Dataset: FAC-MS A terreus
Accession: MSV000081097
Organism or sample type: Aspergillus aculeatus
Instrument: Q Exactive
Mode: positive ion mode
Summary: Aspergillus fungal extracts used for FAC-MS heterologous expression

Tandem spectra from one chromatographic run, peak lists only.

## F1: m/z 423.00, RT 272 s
(80.9486,56)|(82.9456,53)|(130.0865,46)|(142.9483,999)|(203.0154,62)
(205.0686,390)|(206.0461,226)|(245.0748,38)|(301.1411,46)|(365.1056,108)

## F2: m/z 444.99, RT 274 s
(73.0476,42)|(80.9486,736)|(82.9456,160)|(142.9483,121)|(164.9303,304)
(205.0686,999)|(206.0460,260)|(206.0718,45)|(244.8967,71)|(359.0284,52)

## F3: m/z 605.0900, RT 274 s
(124.9379,39)|(142.9482,999)|(164.9302,44)|(205.0685,449)|(206.0460,509)
(206.0717,33)|(245.0747,93)|(325.0285,35)|(326.0042,50)|(365.1053,99)

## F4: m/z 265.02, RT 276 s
(80.9486,135)|(82.9456,883)|(124.9378,69)|(130.0866,68)|(142.9483,855)
(145.0472,55)|(205.0686,999)|(206.0461,629)|(206.0719,114)|(207.0499,49)

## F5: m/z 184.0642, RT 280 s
(69.0343,519)|(83.0499,130)|(85.0292,91)|(87.0448,46)|(99.0447,84)
(104.1076,595)|(111.0446,92)|(129.0550,72)|(147.0654,80)|(184.0642,999)

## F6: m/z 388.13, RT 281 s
(146.9726,23)|(205.0688,999)|(206.0462,432)|(206.0720,137)|(207.0500,22)
(207.0728,21)

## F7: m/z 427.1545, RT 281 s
(116.0711,34)|(136.0621,13)|(146.9726,16)|(148.0608,20)|(205.0687,118)
(206.0462,261)|(244.0797,21)|(245.0748,999)|(246.0784,84)|(247.0793,27)

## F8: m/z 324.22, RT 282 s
(69.0343,22)|(85.0291,161)|(97.0290,34)|(124.9378,74)|(127.0393,48)
(142.9483,999)|(145.0473,735)|(149.0235,53)|(203.0529,267)|(205.0686,259)

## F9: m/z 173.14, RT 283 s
(70.0660,110)|(95.0862,97)|(100.1127,170)|(109.1017,166)|(113.1078,216)
(114.0918,509)|(115.0871,92)|(128.1437,101)|(156.1135,480)|(173.1400,999)

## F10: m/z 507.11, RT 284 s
(124.9377,40)|(142.9482,999)|(164.9303,28)|(184.0641,11)|(205.0685,334)
(206.0460,308)|(206.0717,40)

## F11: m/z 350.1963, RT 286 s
(70.0659,477)|(74.0972,161)|(116.0710,999)|(117.0743,37)|(175.1120,71)
(189.1277,81)|(205.0686,58)|(217.1226,72)|(247.0538,37)|(350.1963,72)

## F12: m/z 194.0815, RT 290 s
(59.0500,66)|(61.0405,50)|(89.0604,128)|(129.0185,57)|(141.0548,221)
(148.0759,290)|(163.0756,45)|(176.0708,879)|(177.0742,51)|(194.0815,999)

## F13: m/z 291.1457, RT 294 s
(86.0972,96)|(102.0555,999)|(102.0667,218)|(126.0665,822)|(131.0494,120)
(132.1022,95)|(144.0770,360)|(206.0461,71)|(273.1349,158)|(291.1454,256)

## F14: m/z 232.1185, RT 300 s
(60.0817,119)|(72.0816,303)|(74.0973,119)|(85.0291,999)|(86.0972,217)
(102.0556,698)|(113.0602,957)|(120.0659,671)|(173.0812,237)|(174.0917,238)

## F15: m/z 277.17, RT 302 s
(105.0187,48)|(115.0394,97)|(129.0185,119)|(131.0494,139)|(133.0498,97)
(157.0497,999)|(158.0530,64)|(200.1072,55)|(243.1131,41)|(277.1663,78)

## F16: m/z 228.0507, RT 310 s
(70.0660,37)|(74.0972,151)|(86.0971,28)|(116.0711,38)|(137.0236,42)
(182.0451,999)|(183.0485,50)|(184.0643,25)|(210.0400,352)|(228.0507,36)

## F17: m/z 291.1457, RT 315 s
(86.0971,58)|(102.0555,999)|(102.0666,225)|(125.0825,73)|(126.0665,855)
(131.0494,130)|(132.1021,55)|(144.0769,369)|(273.1347,157)|(291.1452,249)

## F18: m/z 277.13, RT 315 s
(105.0187,49)|(115.0394,100)|(129.0185,125)|(131.0494,193)|(133.0498,102)
(157.0497,999)|(158.0530,56)|(200.1072,79)|(243.1132,58)|(259.1557,35)

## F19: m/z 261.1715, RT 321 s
(86.0972,214)|(100.0763,467)|(114.1031,298)|(115.0871,204)|(131.0495,274)
(150.0764,141)|(201.1390,249)|(202.1230,343)|(244.1449,517)|(261.1714,999)

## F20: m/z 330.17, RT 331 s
(70.0659,999)|(105.0704,208)|(116.0710,529)|(159.0807,307)|(159.1170,361)
(169.1014,256)|(187.1120,645)|(209.1049,135)|(215.1070,933)|(216.1103,141)

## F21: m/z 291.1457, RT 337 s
(74.0973,79)|(102.0556,999)|(102.0667,230)|(125.0826,69)|(126.0666,887)
(131.0495,124)|(144.0771,370)|(205.0687,96)|(273.1350,176)|(291.1454,260)

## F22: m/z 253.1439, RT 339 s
(157.1015,261)|(161.0962,255)|(161.1328,307)|(171.1171,368)|(175.1121,694)
(177.0913,490)|(189.1277,999)|(217.1227,876)|(235.1333,239)|(236.0919,231)

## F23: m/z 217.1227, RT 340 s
(69.0707,999)|(72.0816,97)|(85.0292,101)|(89.0604,163)|(111.1174,879)
(113.0602,112)|(129.1277,90)|(171.1172,107)|(189.1278,95)|(217.1227,200)

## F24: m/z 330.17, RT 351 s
(70.0659,999)|(91.0549,542)|(105.0704,206)|(116.0711,533)|(149.0236,271)
(159.0807,311)|(159.1171,365)|(169.1015,264)|(187.1120,622)|(215.1070,946)

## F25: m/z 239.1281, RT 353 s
(59.0501,332)|(61.0405,69)|(89.0605,72)|(91.0549,146)|(102.1283,71)
(105.0341,881)|(119.0859,59)|(163.0756,999)|(164.0790,88)|(175.9770,105)

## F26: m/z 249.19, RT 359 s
(74.0973,47)|(118.0781,310)|(133.1015,71)|(150.0678,245)|(160.1249,199)
(161.0963,999)|(162.0997,89)|(176.1198,99)|(186.1128,72)|(204.1233,62)

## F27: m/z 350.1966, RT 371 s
(70.0660,501)|(74.0973,133)|(116.0711,999)|(117.0744,43)|(171.1172,33)
(175.1121,80)|(177.0914,25)|(189.1277,90)|(217.1227,84)|(350.1966,61)

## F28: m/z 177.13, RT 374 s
(59.0500,81)|(96.9615,47)|(114.9719,59)|(128.9511,210)|(135.9456,101)
(149.0236,999)|(150.0269,97)|(158.9615,52)|(159.9460,84)|(177.1277,262)

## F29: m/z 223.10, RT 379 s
(60.0817,99)|(61.0405,58)|(107.9510,20)|(123.0444,24)|(147.0443,25)
(149.0236,999)|(150.0269,70)|(165.0549,121)|(177.0549,188)|(194.9954,19)

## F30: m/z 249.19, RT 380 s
(59.0500,46)|(61.0405,47)|(81.0706,44)|(118.0781,355)|(133.1015,58)
(150.0677,266)|(160.1249,221)|(161.0963,999)|(162.0996,85)|(176.1198,102)

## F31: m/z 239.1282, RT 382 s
(59.0501,343)|(89.0604,66)|(91.0550,151)|(95.0863,54)|(105.0341,936)
(106.0375,50)|(119.0860,58)|(163.0757,999)|(164.0791,85)|(175.9771,78)

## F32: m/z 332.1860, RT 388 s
(70.0659,858)|(83.0499,104)|(116.0710,999)|(159.1171,90)|(171.1170,275)
(175.1120,326)|(187.1120,283)|(189.1276,258)|(199.1120,554)|(217.1226,257)

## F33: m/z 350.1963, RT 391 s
(70.0659,496)|(74.0972,144)|(116.0710,999)|(117.0743,44)|(157.1015,29)
(171.1170,35)|(175.1119,70)|(189.1276,86)|(217.1226,88)|(350.1958,64)

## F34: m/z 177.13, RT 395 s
(59.0501,79)|(96.9616,54)|(114.9720,56)|(128.9511,219)|(135.9456,109)
(149.0236,999)|(150.0269,98)|(158.9617,50)|(159.9461,82)|(177.1277,238)

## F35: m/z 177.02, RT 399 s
(59.0500,67)|(96.9615,47)|(107.9509,38)|(114.9720,52)|(128.9511,196)
(135.9456,97)|(149.0236,999)|(150.0269,54)|(158.9616,52)|(159.9460,83)

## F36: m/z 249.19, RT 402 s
(61.0406,43)|(105.0340,38)|(118.0782,344)|(133.1014,64)|(150.0678,250)
(160.1249,206)|(161.0963,999)|(162.0996,75)|(176.1200,92)|(177.9676,53)

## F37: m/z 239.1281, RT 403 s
(59.0500,340)|(89.0604,72)|(91.0549,163)|(95.0861,66)|(105.0340,950)
(106.0374,50)|(119.0859,64)|(163.0755,999)|(164.0789,74)|(175.9768,54)

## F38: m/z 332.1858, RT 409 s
(70.0659,830)|(83.0498,96)|(116.0710,999)|(159.1170,91)|(171.1170,242)
(175.1120,275)|(187.1120,257)|(189.1276,240)|(199.1120,528)|(217.1226,261)

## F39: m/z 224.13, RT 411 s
(60.0817,145)|(105.0340,61)|(123.0444,42)|(147.0442,48)|(149.0236,999)
(150.0269,198)|(165.0549,185)|(177.0549,176)|(178.0582,46)|(224.1284,178)

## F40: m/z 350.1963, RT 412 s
(70.0659,491)|(74.0972,256)|(116.0710,999)|(117.0743,38)|(171.1170,35)
(175.1120,66)|(177.0911,29)|(189.1277,97)|(217.1225,88)|(350.1961,59)

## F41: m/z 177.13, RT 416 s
(59.0500,80)|(96.9615,49)|(114.9719,63)|(128.9511,220)|(135.9456,118)
(149.0236,999)|(150.0269,92)|(158.9616,55)|(159.9460,91)|(177.1277,251)

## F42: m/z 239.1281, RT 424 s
(59.0500,335)|(81.0706,55)|(89.0604,68)|(91.0549,172)|(95.0861,62)
(105.0340,869)|(119.0859,64)|(163.0755,999)|(164.0790,81)|(195.1230,59)

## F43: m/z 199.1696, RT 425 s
(69.0343,245)|(69.0707,999)|(74.0972,160)|(83.0863,120)|(111.1173,730)
(129.0550,88)|(137.0236,148)|(147.0654,153)|(155.0341,120)|(165.0760,86)

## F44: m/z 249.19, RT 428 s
(59.0500,40)|(61.0405,44)|(118.0782,368)|(133.1015,73)|(150.0679,273)
(160.1250,218)|(161.0964,999)|(162.0996,78)|(176.1199,122)|(177.9674,51)

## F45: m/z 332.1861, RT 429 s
(70.0660,793)|(83.0499,89)|(116.0711,999)|(159.1172,84)|(171.1171,232)
(175.1121,290)|(187.1121,259)|(189.1277,242)|(199.1121,472)|(217.1227,230)

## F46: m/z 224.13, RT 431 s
(60.0816,112)|(105.0340,67)|(123.0444,33)|(147.0442,45)|(149.0235,999)
(150.0268,216)|(165.0548,141)|(177.0548,174)|(178.0582,53)|(224.1283,134)

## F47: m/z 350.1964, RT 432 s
(70.0660,502)|(74.0973,263)|(116.0711,999)|(117.0744,44)|(171.1171,41)
(175.1121,82)|(189.1278,81)|(199.1123,32)|(217.1228,85)|(350.1960,56)

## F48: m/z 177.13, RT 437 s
(59.0500,80)|(96.9616,55)|(114.9720,62)|(128.9511,225)|(135.9456,112)
(149.0236,999)|(150.0269,102)|(158.9616,57)|(159.9461,81)|(177.1277,241)

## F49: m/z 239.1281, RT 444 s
(59.0500,339)|(89.0604,59)|(91.0549,162)|(95.0861,64)|(105.0340,920)
(109.1017,46)|(119.0859,63)|(163.0755,999)|(164.0790,81)|(221.0848,48)

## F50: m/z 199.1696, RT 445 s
(69.0343,215)|(69.0707,999)|(74.0972,140)|(83.0863,121)|(111.0446,72)
(111.1173,717)|(129.0549,84)|(147.0654,143)|(163.1483,82)|(165.0760,69)

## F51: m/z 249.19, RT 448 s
(59.0500,44)|(61.0405,41)|(118.0782,343)|(133.1015,73)|(150.0678,258)
(160.1250,224)|(161.0964,999)|(162.0996,85)|(176.1199,116)|(177.9673,45)

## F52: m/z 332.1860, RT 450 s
(70.0660,785)|(83.0499,73)|(116.0711,999)|(159.1171,78)|(171.1171,202)
(175.1121,269)|(187.1121,227)|(189.1277,213)|(199.1121,459)|(217.1227,215)

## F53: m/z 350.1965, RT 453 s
(70.0660,473)|(74.0973,286)|(116.0712,999)|(117.0744,37)|(171.1171,47)
(175.1122,79)|(177.0916,27)|(189.1279,85)|(217.1227,84)|(350.1968,61)

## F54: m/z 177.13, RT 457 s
(59.0501,76)|(96.9616,60)|(114.9720,60)|(128.9512,220)|(135.9456,109)
(149.0237,999)|(150.0269,97)|(158.9616,53)|(159.9462,72)|(177.1277,259)

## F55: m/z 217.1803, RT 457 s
(61.0406,62)|(69.0708,999)|(71.0864,65)|(73.0657,65)|(89.0605,162)
(95.0862,55)|(111.1174,943)|(112.1207,68)|(129.0703,65)|(129.1278,99)

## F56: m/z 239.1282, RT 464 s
(59.0500,331)|(89.0604,72)|(91.0549,168)|(95.0862,55)|(105.0340,859)
(109.1017,49)|(119.0859,56)|(149.9725,49)|(163.0756,999)|(164.0790,74)

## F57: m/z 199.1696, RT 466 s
(69.0344,170)|(69.0708,999)|(74.0973,155)|(81.0707,65)|(83.0863,117)
(111.1174,719)|(121.1017,65)|(129.0550,63)|(147.0655,93)|(163.1485,80)

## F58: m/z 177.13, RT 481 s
(59.0500,79)|(96.9615,53)|(114.9719,61)|(128.9510,211)|(135.9455,106)
(149.0235,999)|(150.0269,92)|(158.9615,52)|(159.9460,99)|(177.1276,253)

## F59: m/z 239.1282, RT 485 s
(59.0500,345)|(89.0604,78)|(91.0549,154)|(95.0862,62)|(105.0340,912)
(106.0374,58)|(119.0860,64)|(163.0756,999)|(164.0790,91)|(195.1231,56)

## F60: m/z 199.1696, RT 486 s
(69.0343,142)|(69.0707,999)|(74.0972,154)|(81.0706,68)|(83.0863,128)
(95.0862,59)|(111.1173,727)|(121.1016,68)|(147.0654,96)|(163.1483,90)

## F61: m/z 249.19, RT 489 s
(59.0500,42)|(61.0405,36)|(118.0781,338)|(133.1015,58)|(150.0678,223)
(160.1249,209)|(161.0963,999)|(162.0995,79)|(176.1199,99)|(177.9673,54)

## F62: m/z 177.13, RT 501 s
(59.0500,73)|(96.9615,58)|(114.9719,68)|(128.9510,227)|(135.9455,124)
(149.0235,999)|(150.0268,90)|(158.9615,53)|(159.9460,95)|(177.1276,250)

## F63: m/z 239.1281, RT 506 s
(59.0501,320)|(81.0706,47)|(89.0604,60)|(91.0549,149)|(95.0862,50)
(105.0341,876)|(119.0860,53)|(149.9725,51)|(163.0756,999)|(164.0790,72)

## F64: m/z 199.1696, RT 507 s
(69.0343,146)|(69.0707,999)|(74.0972,160)|(81.0706,68)|(83.0862,123)
(97.1018,62)|(111.1173,746)|(121.1015,72)|(147.0653,91)|(163.1483,82)

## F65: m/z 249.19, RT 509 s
(59.0500,42)|(61.0405,55)|(118.0781,358)|(133.1013,66)|(150.0677,264)
(160.1248,221)|(161.0963,999)|(162.0996,93)|(176.1198,113)|(177.9676,50)

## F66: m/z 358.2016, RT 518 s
(57.0708,61)|(71.0864,78)|(87.0448,247)|(91.0549,999)|(92.0583,58)
(95.0862,59)|(115.0395,429)|(121.1018,48)|(149.0237,696)|(150.0271,62)

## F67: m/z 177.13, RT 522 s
(59.0500,82)|(96.9615,49)|(114.9719,62)|(128.9510,205)|(135.9455,114)
(149.0235,999)|(150.0268,100)|(158.9615,50)|(159.9459,93)|(177.1275,249)

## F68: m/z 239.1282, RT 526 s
(59.0500,306)|(89.0604,62)|(91.0549,134)|(95.0861,62)|(105.0340,869)
(106.0374,44)|(119.0859,57)|(149.9725,51)|(163.0756,999)|(164.0789,80)

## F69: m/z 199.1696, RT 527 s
(69.0343,105)|(69.0707,999)|(74.0972,160)|(81.0706,65)|(83.0863,112)
(97.1018,63)|(111.1173,715)|(121.1016,64)|(147.0654,63)|(163.1484,76)

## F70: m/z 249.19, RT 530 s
(61.0405,42)|(79.0550,41)|(118.0781,327)|(133.1015,85)|(150.0677,258)
(160.1249,193)|(161.0963,999)|(162.0997,87)|(176.1198,98)|(177.9674,56)

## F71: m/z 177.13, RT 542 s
(59.0501,75)|(96.9616,57)|(114.9720,65)|(128.9511,200)|(135.9456,112)
(149.0236,999)|(150.0269,94)|(158.9616,55)|(159.9461,81)|(177.1277,249)

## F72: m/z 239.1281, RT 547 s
(59.0501,341)|(81.0707,46)|(89.0604,62)|(91.0549,170)|(95.0862,56)
(105.0341,887)|(119.0860,58)|(149.0600,46)|(163.0756,999)|(164.0791,76)

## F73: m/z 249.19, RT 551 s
(61.0406,44)|(71.0864,41)|(118.0781,335)|(133.1014,69)|(150.0678,258)
(160.1249,242)|(161.0963,999)|(162.0996,77)|(176.1200,111)|(177.9672,57)

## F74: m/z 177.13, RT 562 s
(59.0500,80)|(96.9615,52)|(114.9719,60)|(128.9510,212)|(135.9456,110)
(149.0235,999)|(150.0268,98)|(158.9616,49)|(159.9460,88)|(177.1276,250)

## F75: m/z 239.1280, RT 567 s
(59.0500,336)|(81.0706,56)|(89.0604,75)|(91.0549,168)|(95.0862,60)
(105.0340,964)|(106.0374,55)|(119.0860,55)|(163.0756,999)|(164.0790,83)

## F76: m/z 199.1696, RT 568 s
(69.0343,95)|(69.0707,999)|(74.0972,152)|(81.0706,57)|(83.0863,121)
(95.0862,62)|(97.1018,53)|(111.1173,735)|(121.1016,72)|(163.1483,88)

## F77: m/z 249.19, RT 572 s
(61.0405,47)|(81.0707,48)|(118.0781,363)|(133.1015,70)|(150.0678,296)
(160.1249,220)|(161.0963,999)|(162.0997,84)|(176.1198,106)|(177.9675,40)

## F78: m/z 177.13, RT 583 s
(59.0501,77)|(96.9616,49)|(114.9720,57)|(128.9512,207)|(135.9456,112)
(149.0237,999)|(150.0270,92)|(158.9617,57)|(159.9462,85)|(177.1277,244)

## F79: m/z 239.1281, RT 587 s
(59.0500,330)|(89.0604,65)|(91.0549,166)|(95.0862,61)|(105.0340,918)
(106.0374,55)|(109.1017,55)|(119.0860,59)|(163.0756,999)|(164.0790,80)

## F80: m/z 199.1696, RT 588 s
(69.0343,100)|(69.0707,999)|(74.0972,162)|(81.0706,62)|(83.0862,120)
(95.0861,73)|(111.1173,727)|(121.1015,70)|(147.0654,65)|(163.1483,84)

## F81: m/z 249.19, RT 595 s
(61.0405,44)|(95.0861,41)|(118.0781,385)|(133.1014,71)|(150.0678,248)
(160.1249,203)|(161.0963,999)|(162.0996,80)|(176.1198,102)|(177.9673,43)

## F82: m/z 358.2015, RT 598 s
(57.0708,68)|(69.0708,51)|(71.0864,90)|(87.0447,195)|(91.0549,999)
(92.0583,62)|(95.0862,56)|(115.0395,357)|(149.0236,728)|(150.0271,59)

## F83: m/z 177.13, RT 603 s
(59.0500,77)|(96.9615,55)|(114.9719,63)|(128.9511,230)|(135.9456,110)
(149.0235,999)|(150.0268,92)|(158.9616,54)|(159.9460,77)|(177.1276,245)

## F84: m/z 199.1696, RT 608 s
(69.0343,111)|(69.0707,999)|(74.0972,157)|(81.0706,64)|(83.0863,115)
(95.0862,60)|(97.1018,68)|(111.1173,740)|(121.1016,69)|(163.1484,80)

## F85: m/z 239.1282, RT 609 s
(59.0501,320)|(89.0604,63)|(91.0549,140)|(95.0862,55)|(105.0341,893)
(106.0374,47)|(119.0860,61)|(163.0757,999)|(164.0790,79)|(195.1230,47)

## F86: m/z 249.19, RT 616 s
(59.0500,42)|(61.0405,53)|(118.0781,360)|(133.1015,86)|(150.0678,267)
(160.1249,247)|(161.0963,999)|(162.0997,93)|(176.1199,101)|(177.9673,52)

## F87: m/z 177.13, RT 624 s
(59.0501,77)|(96.9616,60)|(114.9720,73)|(128.9512,241)|(135.9456,127)
(149.0237,999)|(150.0270,96)|(158.9617,64)|(159.9462,72)|(177.1277,257)

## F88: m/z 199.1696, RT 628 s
(69.0343,86)|(69.0707,999)|(74.0972,171)|(81.0706,61)|(83.0862,118)
(97.1018,58)|(107.0860,65)|(111.1173,734)|(121.1015,65)|(163.1483,75)

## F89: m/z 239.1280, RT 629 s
(59.0500,342)|(89.0604,63)|(91.0549,159)|(95.0862,59)|(105.0340,860)
(106.0374,49)|(119.0860,53)|(163.0755,999)|(164.0789,67)|(221.0849,42)

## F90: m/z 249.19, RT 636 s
(61.0405,41)|(81.0706,38)|(118.0781,360)|(133.1015,72)|(150.0678,269)
(160.1249,214)|(161.0963,999)|(162.0997,94)|(176.1198,96)|(177.9673,48)

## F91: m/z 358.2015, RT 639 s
(57.0708,74)|(71.0864,60)|(81.0706,58)|(87.0448,234)|(91.0549,999)
(95.0861,67)|(115.0394,376)|(121.1016,46)|(149.0236,759)|(213.1853,48)

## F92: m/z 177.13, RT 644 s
(59.0500,76)|(96.9615,60)|(114.9719,69)|(128.9510,258)|(135.9455,131)
(149.0235,999)|(150.0268,91)|(158.9615,62)|(159.9460,82)|(177.1276,249)

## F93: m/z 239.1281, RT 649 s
(59.0500,327)|(81.0706,53)|(89.0604,65)|(91.0549,163)|(95.0862,63)
(105.0340,881)|(109.1017,48)|(119.0860,61)|(163.0756,999)|(164.0791,71)

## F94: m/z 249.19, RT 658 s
(59.0501,40)|(61.0405,50)|(81.0707,42)|(118.0781,371)|(133.1014,81)
(150.0678,274)|(160.1250,222)|(161.0963,999)|(162.0995,91)|(176.1199,118)

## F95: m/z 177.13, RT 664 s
(59.0500,88)|(96.9615,62)|(114.9719,71)|(128.9510,234)|(135.9455,124)
(149.0235,999)|(150.0268,89)|(158.9615,60)|(159.9460,73)|(177.1276,260)

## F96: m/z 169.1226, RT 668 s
(81.0706,427)|(93.0705,422)|(95.0862,438)|(107.0861,999)|(109.0653,253)
(109.1017,472)|(123.1172,608)|(133.1015,394)|(151.1120,443)|(169.1226,253)

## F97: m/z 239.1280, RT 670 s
(59.0500,355)|(89.0603,70)|(91.0549,155)|(95.0861,55)|(105.0340,909)
(106.0373,46)|(119.0859,62)|(163.0755,999)|(164.0789,74)|(221.0848,48)

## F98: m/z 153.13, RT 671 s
(55.9353,69)|(89.9405,54)|(90.9483,63)|(97.0654,49)|(107.9509,397)
(117.9352,111)|(125.9613,72)|(135.1171,47)|(135.9455,999)|(153.1275,114)

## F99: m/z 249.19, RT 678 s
(59.0500,42)|(61.0405,35)|(81.0707,35)|(118.0782,311)|(133.1015,68)
(150.0678,244)|(160.1250,196)|(161.0964,999)|(162.0996,85)|(176.1200,95)

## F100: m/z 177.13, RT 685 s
(59.0500,75)|(96.9615,57)|(114.9719,66)|(128.9510,224)|(135.9456,117)
(149.0235,999)|(150.0269,98)|(158.9616,60)|(159.9460,83)|(177.1276,262)
